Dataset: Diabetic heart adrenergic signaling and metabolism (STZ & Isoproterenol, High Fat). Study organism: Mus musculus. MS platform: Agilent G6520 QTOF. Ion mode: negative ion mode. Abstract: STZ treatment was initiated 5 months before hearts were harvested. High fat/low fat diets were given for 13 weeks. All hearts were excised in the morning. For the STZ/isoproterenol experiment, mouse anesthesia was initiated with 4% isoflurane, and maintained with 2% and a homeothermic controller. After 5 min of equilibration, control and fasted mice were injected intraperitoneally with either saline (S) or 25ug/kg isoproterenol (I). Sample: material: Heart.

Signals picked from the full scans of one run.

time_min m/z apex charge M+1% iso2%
23.58 138.939 8.7e2 - - -
23.60 191.023 6.8e2 - - -
23.61 433.294 1.2e3 - - -
23.61 233.050 9.3e2 - - -
23.61 372.970 8.4e2 - - -
23.65 500.840 9.0e2 - - -
23.65 116.073 7.2e2 - - -
23.65 297.824 6.2e2 - - -
23.66 191.020 8.0e2 - - -
23.66 216.915 6.6e2 - - -
23.66 98.953 6.2e2 - - -
23.66 270.900 6.0e2 - - -
23.68 195.908 6.9e2 - - -
23.68 275.221 5.8e2 - - -
23.70 461.272 1.1e3 - - -
23.70 1010.006 8.1e2 - - -
23.71 176.923 9.8e2 - - -
23.71 380.901 9.3e2 - - -
23.73 199.955 5.6e2 - - -
23.78 138.942 8.3e2 - - -
23.78 197.041 6.9e2 - - -
23.78 959.975 6.8e2 - - -
23.80 216.919 9.6e2 - - -
23.83 174.060 9.9e2 - - -
23.83 544.847 5.6e2 - - -
23.85 380.902 1.0e3 - - -
23.85 176.048 9.6e2 - - -
23.86 967.002 6.5e2 - - -
23.86 476.842 6.0e2 - - -
23.88 283.263 6.9e2 - - -
23.90 366.988 1.1e3 - - -
23.90 338.991 1.0e3 - - -
23.90 268.902 8.4e2 - - -
23.90 332.915 7.0e2 - - -
23.91 441.872 6.8e2 - - -
23.91 173.077 5.8e2 - - -
23.93 275.105 7.4e2 - - -
23.95 290.901 8.8e2 - - -
23.95 195.909 5.7e2 - - -
23.96 137.937 8.2e2 - - -
23.98 711.940 8.0e2 - - -
23.98 276.932 7.4e2 - - -
23.99 128.036 6.1e2 - - -
24.01 176.922 9.6e2 - - -
24.01 197.961 7.0e2 - - -
24.03 138.939 9.7e2 - - -
24.03 380.905 8.9e2 - - -
24.03 270.898 6.7e2 - - -
24.03 535.810 6.2e2 - - -
24.04 394.855 6.0e2 - - -
24.06 276.930 1.1e3 - - -
24.06 141.014 5.6e2 - - -
24.08 379.913 6.4e2 - - -
24.08 315.900 5.8e2 - - -
24.09 412.825 1.1e3 - - -
24.09 983.999 9.9e2 - - -
24.09 270.894 8.0e2 - - -
24.09 141.018 6.1e2 - - -
24.11 290.905 7.5e2 - - -
24.11 247.050 6.9e2 - - -
24.13 463.272 5.9e2 - - -
24.14 283.264 1.1e3 - - -
24.14 268.905 7.7e2 - - -
24.14 499.845 5.8e2 - - -
24.18 449.290 7.2e2 - - -
24.21 456.835 1.1e3 1 35 31
24.21 297.821 7.4e2 - - -
24.21 372.975 6.5e2 - - -
24.23 487.284 9.3e2 - - -
24.23 152.940 6.4e2 - - -
24.26 254.961 6.4e2 - - -
24.28 216.917 7.3e2 - - -
24.33 264.007 6.4e2 - - -
24.33 146.027 6.1e2 - - -
24.33 215.915 5.9e2 - - -
24.34 247.051 6.2e2 - - -
24.38 275.108 6.2e2 - - -
24.41 489.280 6.4e2 - - -
24.43 275.104 6.5e2 - - -
24.44 983.998 1.0e3 - - -
24.44 518.850 9.5e2 - - -
24.46 428.837 5.8e2 - - -
24.48 316.884 9.3e2 - - -
24.49 313.911 8.0e2 - - -
24.49 120.038 7.1e2 - - -
24.49 379.916 6.7e2 - - -
24.49 354.860 5.7e2 - - -
24.51 98.952 8.0e2 - - -
24.51 176.981 6.2e2 - - -
24.53 332.911 7.2e2 - - -
24.53 134.972 7.0e2 - - -
24.53 254.958 6.8e2 - - -
24.54 430.837 6.7e2 - - -
24.54 235.926 6.3e2 - - -
24.54 195.908 5.8e2 - - -
24.56 290.902 6.7e2 - - -
24.56 1135.996 5.7e2 - - -
24.58 297.823 7.5e2 - - -
24.59 289.909 7.8e2 - - -
24.59 152.939 6.1e2 - - -
